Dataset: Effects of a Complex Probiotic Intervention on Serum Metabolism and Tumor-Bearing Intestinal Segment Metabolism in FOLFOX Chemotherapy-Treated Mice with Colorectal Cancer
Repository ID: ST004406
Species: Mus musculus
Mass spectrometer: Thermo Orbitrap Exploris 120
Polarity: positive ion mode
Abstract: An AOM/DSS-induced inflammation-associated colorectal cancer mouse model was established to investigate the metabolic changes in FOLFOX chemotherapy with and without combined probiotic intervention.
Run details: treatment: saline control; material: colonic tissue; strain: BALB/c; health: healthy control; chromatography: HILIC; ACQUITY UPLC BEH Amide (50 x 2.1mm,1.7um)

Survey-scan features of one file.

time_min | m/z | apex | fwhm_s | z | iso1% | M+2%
4.01 | 158.912 | 4.6e5 | 4 | - | - | -
4.01 | 587.121 | 3.5e5 | 3 | - | - | -
4.01 | 398.812 | 2.8e5 | 3 | - | - | -
4.01 | 202.997 | 2.4e5 | 3 | - | - | -
4.01 | 294.835 | 2.3e5 | 3 | - | - | -
4.02 | 412.113 | 1.9e6 | 3 | - | - | -
4.02 | 235.092 | 1.2e6 | 8 | 1 | 11 | -
4.02 | 381.115 | 6.3e5 | 3 | - | - | -
4.02 | 191.066 | 2.9e5 | 3 | - | - | -
4.02 | 374.145 | 2.3e5 | 3 | - | - | -
4.04 | 276.119 | 2.3e6 | 4 | 1 | 12 | -
4.04 | 177.123 | 1.3e6 | 15 | - | - | -
4.04 | 272.088 | 8.5e5 | 7 | 1 | 12 | -
4.04 | 164.920 | 5.6e5 | 4 | - | - | -
4.04 | 332.157 | 5.4e5 | 5 | - | - | -
4.04 | 397.165 | 3.9e5 | 8 | - | - | -
4.04 | 180.894 | 3.2e5 | 4 | - | - | -
4.04 | 373.172 | 3.0e5 | 3 | - | - | -
4.04 | 264.040 | 2.7e5 | 5 | - | - | -
4.05 | 289.162 | 2.3e6 | 3 | - | - | -
4.05 | 262.151 | 1.8e6 | 3 | - | - | -
4.05 | 300.203 | 5.4e5 | 4 | - | - | -
4.05 | 346.172 | 4.0e5 | 3 | - | - | -
4.05 | 391.194 | 3.3e5 | 4 | - | - | -
4.05 | 433.205 | 3.3e5 | 3 | - | - | -
4.05 | 132.066 | 3.3e5 | 34 | - | - | -
4.05 | 388.231 | 2.9e5 | 10 | - | - | -
4.05 | 302.171 | 2.4e5 | 5 | - | - | -
4.06 | 120.065 | 9.6e5 | 43 | - | - | -
4.06 | 397.208 | 7.1e5 | 7 | - | - | -
4.06 | 363.187 | 6.4e5 | 3 | - | - | -
4.06 | 411.745 | 5.8e5 | 11 | - | - | -
4.06 | 566.121 | 5.6e5 | 3 | - | - | -
4.06 | 488.235 | 4.7e5 | 3 | - | - | -
4.06 | 351.159 | 3.8e5 | 7 | - | - | -
4.06 | 203.103 | 3.4e5 | 5 | - | - | -
4.06 | 359.204 | 3.3e5 | 11 | - | - | -
4.06 | 286.661 | 2.8e5 | 5 | - | - | -
4.07 | 379.038 | 1.9e6 | 3 | - | - | -
4.07 | 404.168 | 1.7e6 | 3 | 1 | 16 | -
4.07 | 395.012 | 9.9e5 | 3 | - | - | -
4.07 | 261.119 | 9.8e5 | 3 | - | - | -
4.07 | 713.104 | 8.0e5 | 3 | - | - | -
4.07 | 261.037 | 5.7e5 | 3 | - | - | -
4.07 | 1008.009 | 4.0e5 | 3 | - | - | -
4.07 | 594.120 | 3.5e5 | 3 | - | - | -
4.07 | 98.986 | 3.2e5 | 3 | - | - | -
4.07 | 221.113 | 2.9e5 | 5 | - | - | -
4.08 | 373.030 | 3.2e6 | 3 | 1 | 11 | 7
4.08 | 292.114 | 2.4e6 | 3 | 1 | 10 | -
4.08 | 658.126 | 1.4e6 | 3 | - | - | -
4.08 | 293.098 | 9.2e5 | 7 | - | - | -
4.08 | 98.984 | 6.0e5 | 3 | - | - | -
4.08 | 359.156 | 4.0e5 | 3 | - | - | -
4.08 | 682.137 | 3.7e5 | 3 | - | - | -
4.08 | 704.120 | 3.2e5 | 3 | - | - | -
4.08 | 329.157 | 3.1e5 | 4 | - | - | -
4.08 | 468.094 | 3.1e5 | 6 | - | - | -
4.08 | 680.108 | 2.9e5 | 3 | - | - | -
4.09 | 426.048 | 1.5e6 | 5 | 1 | 15 | -
4.09 | 247.129 | 6.8e5 | 3 | - | - | -
4.09 | 551.052 | 3.8e5 | 3 | - | - | -
4.09 | 529.070 | 3.6e5 | 3 | - | - | -
4.09 | 471.231 | 2.6e5 | 3 | - | - | -
4.10 | 324.059 | 2.7e6 | 5 | 1 | 9 | -
4.10 | 405.198 | 1.5e6 | 3 | - | - | -
4.10 | 346.041 | 7.2e5 | 5 | - | - | -
4.10 | 173.021 | 6.9e5 | 5 | - | - | -
4.10 | 370.052 | 6.8e5 | 7 | 1 | 14 | -
4.10 | 336.140 | 5.8e5 | 5 | - | - | -
4.10 | 250.645 | 4.1e5 | 3 | - | - | -
4.10 | 341.095 | 4.0e5 | 4 | - | - | -
4.10 | 496.073 | 2.7e5 | 3 | - | - | -
4.10 | 337.143 | 2.5e5 | 16 | - | - | -
4.10 | 633.332 | 2.4e5 | 3 | - | - | -
4.11 | 416.225 | 1.2e6 | 5 | 1 | 18 | -
4.11 | 364.065 | 9.7e5 | 7 | 1 | 12 | -
4.11 | 492.241 | 5.5e5 | 3 | - | - | -
4.11 | 333.188 | 5.3e5 | 5 | - | - | -
4.11 | 303.048 | 5.3e5 | 3 | - | - | -
4.11 | 112.050 | 4.9e5 | 6 | - | - | -
4.11 | 361.066 | 3.7e5 | 5 | - | - | -
4.11 | 195.003 | 3.2e5 | 5 | - | - | -
4.11 | 388.999 | 3.0e5 | 4 | - | - | -
4.11 | 239.149 | 2.6e5 | 5 | - | - | -
4.11 | 362.015 | 2.6e5 | 4 | - | - | -
4.11 | 398.069 | 2.4e5 | 3 | - | - | -
4.11 | 358.122 | 2.3e5 | 6 | - | - | -
4.12 | 275.160 | 2.9e6 | 7 | 1 | 13 | -
4.12 | 317.193 | 2.3e6 | 6 | 1 | 13 | -
4.12 | 180.088 | 2.1e6 | 3 | - | - | -
4.12 | 216.985 | 8.8e5 | 6 | - | - | -
4.12 | 550.127 | 8.7e5 | 3 | 1 | 27 | -
4.12 | 590.120 | 7.4e5 | 4 | 1 | 23 | -
4.12 | 232.959 | 5.1e5 | 6 | - | - | -
4.12 | 343.197 | 3.5e5 | 3 | - | - | -
4.12 | 606.094 | 3.0e5 | 3 | - | - | -
4.12 | 233.113 | 2.9e5 | 3 | - | - | -
4.12 | 246.108 | 2.5e5 | 3 | - | - | -
4.12 | 627.175 | 2.3e5 | 3 | - | - | -
